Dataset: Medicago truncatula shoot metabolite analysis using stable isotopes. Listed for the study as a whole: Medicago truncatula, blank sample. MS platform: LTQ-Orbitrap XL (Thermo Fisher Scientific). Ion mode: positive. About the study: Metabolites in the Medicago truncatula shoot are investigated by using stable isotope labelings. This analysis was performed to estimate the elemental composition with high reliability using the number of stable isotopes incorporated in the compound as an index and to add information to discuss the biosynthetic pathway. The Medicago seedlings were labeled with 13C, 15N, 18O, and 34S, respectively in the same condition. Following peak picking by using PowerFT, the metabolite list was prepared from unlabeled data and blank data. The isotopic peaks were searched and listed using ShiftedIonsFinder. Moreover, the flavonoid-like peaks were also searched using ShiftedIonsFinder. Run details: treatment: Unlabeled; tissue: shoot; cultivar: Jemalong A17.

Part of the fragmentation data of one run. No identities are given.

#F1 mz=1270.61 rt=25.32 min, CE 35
strong (>30%): 665.78 614.80 502.39 501.11 474.29 473.34 412.07
medium (5-30%): 860.48 858.73 648.50 587.26 584.08 570.61 551.42 483.17 410.22 393.59 391.08

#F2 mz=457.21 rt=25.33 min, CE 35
strong (>30%): 209.19
medium (5-30%): 439.18 191.24 165.11
weak (<5%): 438.57 421.09 210.22 151.11 149.15

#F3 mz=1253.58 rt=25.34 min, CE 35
strong (>30%): 1234.07 1191.65 1157.81 1105.79 891.08
medium (5-30%): 1235.51 1225.57 1223.37 1193.36 1192.63 1072.65 1045.46 1015.17 909.47 759.61 655.74 563.54

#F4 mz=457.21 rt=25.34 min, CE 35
strong (>30%): 210.16 209.14
medium (5-30%): 439.97 422.06 166.14 165.13 151.08
weak (<5%): 192.18 191.17 152.19 150.15 149.02

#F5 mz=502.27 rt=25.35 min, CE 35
strong (>30%): 457.11
medium (5-30%): 439.07
weak (<5%): 455.44 209.15 191.11

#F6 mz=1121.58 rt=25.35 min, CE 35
strong (>30%): 989.94 890.08 878.07
medium (5-30%): 1105.53 1103.35 1085.86 1077.56 991.00 969.99 930.53 891.02 797.94 778.02 766.05
weak (<5%): 1090.10 881.42 870.18 621.40

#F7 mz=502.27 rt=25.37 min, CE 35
strong (>30%): 457.06
medium (5-30%): 438.98 421.16 209.16 191.14

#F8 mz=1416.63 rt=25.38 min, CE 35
strong (>30%): 1110.14

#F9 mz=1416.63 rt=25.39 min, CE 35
strong (>30%): 1355.22 1342.21 1282.75 1087.63 843.58 741.24 646.26

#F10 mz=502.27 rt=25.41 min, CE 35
strong (>30%): 457.02
medium (5-30%): 439.01 421.27 209.15 191.26

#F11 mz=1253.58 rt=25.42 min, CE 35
strong (>30%): 1235.96 1221.16 1218.69 1091.47 1087.72 1082.64 1027.99 904.19 858.74 813.54 704.43
medium (5-30%): 1090.40

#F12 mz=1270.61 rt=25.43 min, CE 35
strong (>30%): 1226.44 1188.05 1182.68 1176.37 1137.33 824.25 701.32 665.87 647.90 584.51 540.38 519.46 502.19 474.12 473.03 455.40 437.46 394.33

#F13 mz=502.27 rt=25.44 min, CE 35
strong (>30%): 457.03 439.02
medium (5-30%): 456.42 421.21 209.11 191.24
weak (<5%): 455.38

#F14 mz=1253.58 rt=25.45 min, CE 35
strong (>30%): 1240.58
medium (5-30%): 1209.53 1208.31 1171.36 1108.66 1077.51 1057.55 1011.23 971.75 915.68 761.58 755.62

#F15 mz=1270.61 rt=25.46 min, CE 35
strong (>30%): 1237.23 1216.48 932.51 792.33 474.38
medium (5-30%): 1238.50 1040.45 1022.35 1001.19 848.91 604.91 564.76 560.07 504.50 427.66 392.65

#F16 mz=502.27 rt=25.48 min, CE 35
strong (>30%): 456.99 439.00
medium (5-30%): 421.06 209.17 191.14
weak (<5%): 455.36

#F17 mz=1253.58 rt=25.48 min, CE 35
strong (>30%): 1239.04 1225.58 1217.13 1209.92 1205.31 1136.08 1042.35 1004.60 947.24 675.45 671.19 518.21
medium (5-30%): 882.93

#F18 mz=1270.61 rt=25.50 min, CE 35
strong (>30%): 1238.46 1234.60 1150.71 1146.88 1124.59 1107.79 931.25 819.86 619.50 474.21 472.70 471.13
medium (5-30%): 1004.64 979.29 941.58 880.45 557.45 437.96

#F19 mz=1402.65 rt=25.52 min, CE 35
strong (>30%): 1092.40

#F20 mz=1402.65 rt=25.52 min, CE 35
strong (>30%): 1095.53

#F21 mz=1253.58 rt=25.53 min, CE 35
strong (>30%): 1235.53 1209.88 1133.33 1082.22 1077.60
medium (5-30%): 1047.48 966.77 540.35

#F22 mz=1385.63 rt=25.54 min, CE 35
strong (>30%): 1322.90

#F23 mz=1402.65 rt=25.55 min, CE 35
strong (>30%): 1252.29 796.78 734.73 664.94 647.29 619.04 602.75 519.10 501.38 473.17 470.74 455.16 440.90
medium (5-30%): 1060.73 929.08 866.59 826.80 572.97

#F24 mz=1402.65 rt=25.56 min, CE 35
strong (>30%): 1252.43 1202.59 1086.58 999.25 881.83
medium (5-30%): 1196.65 828.28

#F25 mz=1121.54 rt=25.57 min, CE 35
strong (>30%): 989.99 890.10
medium (5-30%): 1090.06 986.55 970.51 931.29 896.51 879.47 877.88 790.20 784.24 778.21 678.40 667.19 666.23 630.38 555.14 439.87

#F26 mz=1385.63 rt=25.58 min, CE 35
strong (>30%): 1181.75 691.97

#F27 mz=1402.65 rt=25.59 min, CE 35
strong (>30%): 1252.70 1060.40 928.85 866.71 797.02 735.05 734.32 665.15 647.21 602.74 519.30 501.15 473.31 470.77
medium (5-30%): 958.87 619.04 455.36 440.66

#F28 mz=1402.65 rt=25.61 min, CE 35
strong (>30%): 1385.86 1357.62 1245.02
medium (5-30%): 667.11

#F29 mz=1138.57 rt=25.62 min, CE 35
strong (>30%): 1123.48 1120.45 1062.28 913.63 907.36 891.96 861.28 860.25 813.17 772.45 737.01 728.68 727.20 464.37
medium (5-30%): 976.85 830.61 483.14 321.36

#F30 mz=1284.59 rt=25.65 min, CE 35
strong (>30%): 1265.81 1185.78 1119.40 973.89 888.74 696.65 691.67 680.88 650.33 649.08 637.28 605.04 535.21 531.62 518.65 499.19 455.62
medium (5-30%): 1196.77

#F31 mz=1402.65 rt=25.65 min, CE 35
strong (>30%): 781.00

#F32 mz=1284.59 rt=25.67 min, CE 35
strong (>30%): 1251.64 1239.62 1220.21 1187.43 1107.73 1006.42 973.54 801.38 781.59 742.30 665.77 535.32 519.55 484.39 474.32 473.29 456.41 455.23

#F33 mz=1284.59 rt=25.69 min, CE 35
strong (>30%): 681.11 535.25 499.27 474.24
medium (5-30%): 1252.14 1107.80 1009.78 651.32 519.01 503.21 500.20 481.48 471.18 455.04 441.44 437.34 427.61 418.49

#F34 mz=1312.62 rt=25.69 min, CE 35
strong (>30%): 974.46 973.45 501.29 473.24 455.29
medium (5-30%): 883.39 665.25 647.38 619.09 583.40 563.33 519.22 437.27 427.38 419.40 411.40 409.36 391.43

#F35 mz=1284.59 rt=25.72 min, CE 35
strong (>30%): 1107.16 647.77 620.16 569.34 565.47 519.05 502.24 501.39 474.20 473.35 455.40 410.52
medium (5-30%): 666.08 631.71 619.23 566.24 456.32 438.36

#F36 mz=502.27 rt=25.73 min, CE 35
strong (>30%): 457.02 439.07
medium (5-30%): 421.05 209.05 191.20
weak (<5%): 438.34

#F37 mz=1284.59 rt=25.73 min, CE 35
strong (>30%): 1152.62 665.64 649.35 503.24 501.46 474.29 473.32 472.61 456.20 455.26 420.06 410.26
medium (5-30%): 648.71 648.02 502.45 437.46 395.36 392.71

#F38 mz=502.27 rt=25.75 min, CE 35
strong (>30%): 456.98 439.02
medium (5-30%): 421.03 209.05 191.19
weak (<5%): 455.41

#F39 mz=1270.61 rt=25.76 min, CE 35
strong (>30%): 1237.63 1191.34 1157.08 1151.77 1134.32 1120.58 1009.69 933.34 752.09 727.81 716.87 701.67 520.18 518.95 485.00 474.02 456.45 454.40

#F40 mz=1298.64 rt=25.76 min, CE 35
strong (>30%): 888.49 887.46
medium (5-30%): 501.31 473.26
weak (<5%): 1279.40 1165.34 647.22 619.05 455.36

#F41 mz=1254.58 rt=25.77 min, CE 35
strong (>30%): 1235.67 1210.57 1208.26 1181.40 1102.32 1015.50 665.17 582.20 518.27 517.30 454.30 408.70
medium (5-30%): 1236.56 1112.81 1030.54 803.67 692.15 500.31

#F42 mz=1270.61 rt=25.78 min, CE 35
strong (>30%): 1120.67 1090.17 974.95 958.94 796.81 735.11 734.35 664.85 602.81 519.07 473.20 470.62 455.00
medium (5-30%): 929.07 857.20 694.57 618.84 501.21

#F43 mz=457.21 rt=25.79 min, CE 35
strong (>30%): 439.02
medium (5-30%): 421.02 209.12 191.15
weak (<5%): 403.14

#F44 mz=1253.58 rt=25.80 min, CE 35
strong (>30%): 1231.96 1223.61 1221.52 1077.81 1063.23 1016.73 1015.67 1014.56 909.12 902.25 646.43 556.81 550.11 518.58 471.19 426.34 380.31 371.46

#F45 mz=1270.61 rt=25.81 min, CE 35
strong (>30%): 1252.89 1238.80 1209.59 1178.33 1167.19 933.53 924.65 899.57 847.30 807.47 546.98 438.39 433.42 413.74
medium (5-30%): 1150.00 979.90 927.03 500.48

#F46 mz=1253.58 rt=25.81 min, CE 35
strong (>30%): 1209.59 1167.47 1091.59 1077.60 1059.27 975.59 882.09 606.15 539.58 517.14
medium (5-30%): 1234.64 1221.14 1171.64 1068.45 1014.77 795.03 473.84

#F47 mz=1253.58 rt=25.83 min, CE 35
strong (>30%): 972.67 840.93 665.15 519.10 501.31 473.40 455.32
medium (5-30%): 840.29 796.78 694.74 677.05 648.97 647.53 631.17 628.86 619.04 583.27 437.21

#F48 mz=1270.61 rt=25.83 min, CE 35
strong (>30%): 1252.17 1226.80 1209.62 1083.47 1048.56 1045.33 942.57 866.74 611.40 519.30 501.52 456.60 455.32 430.34 374.65
medium (5-30%): 648.78 438.02 391.37

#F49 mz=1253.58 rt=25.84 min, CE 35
strong (>30%): 1221.57 882.68 794.83 723.47 678.64 527.23 456.69
medium (5-30%): 1015.82 994.94 582.77

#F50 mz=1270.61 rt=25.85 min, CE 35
strong (>30%): 1227.73 1101.03 1061.27 972.43 767.64 465.61 391.35
medium (5-30%): 1188.32 762.27 665.17 603.32 420.50 392.52

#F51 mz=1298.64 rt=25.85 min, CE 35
strong (>30%): 888.54 887.43
medium (5-30%): 1121.37 501.25 473.36 455.32
weak (<5%): 1166.47 1165.44 1163.27 1122.49 1103.31 1085.58 647.27 519.26 472.72 456.57 437.27 427.29

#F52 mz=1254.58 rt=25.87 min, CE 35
strong (>30%): 1237.51 1235.27 1209.88 1165.54 843.48 763.63 757.37 729.65 627.45 551.30
medium (5-30%): 1220.94 1193.48 1136.55 1091.51 1015.90 821.56 591.53 564.43

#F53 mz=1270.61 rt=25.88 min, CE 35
strong (>30%): 811.12 665.10 647.89 501.28 474.35 473.30 456.43 455.52 437.44
medium (5-30%): 1251.55 1238.23 633.02 615.60 520.33 502.11 428.50 412.29 411.04

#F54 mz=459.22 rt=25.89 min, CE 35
strong (>30%): 440.96 211.17 193.13
medium (5-30%): 423.24 175.15 135.12
weak (<5%): 230.97 133.16

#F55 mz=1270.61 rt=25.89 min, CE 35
strong (>30%): 1062.61 666.93 620.72 585.44 583.32 520.09 503.52 502.58 501.66 474.27 473.16 393.44
medium (5-30%): 1096.02 797.27 666.11 648.71 518.97 437.60

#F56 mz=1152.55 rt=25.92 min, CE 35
strong (>30%): 1133.53 696.41 695.33 660.34 649.39 629.13 579.15 570.21 473.55 471.43 455.58 439.16
medium (5-30%): 1089.77 761.43 725.56 650.71 521.46 501.37

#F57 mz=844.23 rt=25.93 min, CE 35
strong (>30%): 824.01 822.94 799.07 732.06 731.09 573.01
medium (5-30%): 825.58 777.29 681.11 668.13 666.25 649.42 647.25 585.17 574.06 555.31 437.47 397.00

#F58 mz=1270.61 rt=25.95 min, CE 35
strong (>30%): 648.33 647.26 502.29 501.31 474.25 473.21 456.29 455.31
medium (5-30%): 666.16 620.07 618.93 584.24 583.18 519.02 438.26 437.30 409.19 391.31

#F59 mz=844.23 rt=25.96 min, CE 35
strong (>30%): 823.22 799.04 731.86 574.18 555.95
medium (5-30%): 824.88 824.21 705.06 665.32 642.34 596.74 578.25 573.41 560.33 534.45 502.47 497.14 265.45

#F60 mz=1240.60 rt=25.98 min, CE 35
strong (>30%): 1196.22 1195.58 1191.62 1155.80 1146.72 1139.31 1013.31 979.33 949.59 901.47 865.97 559.52
medium (5-30%): 1193.47 1107.22 807.42
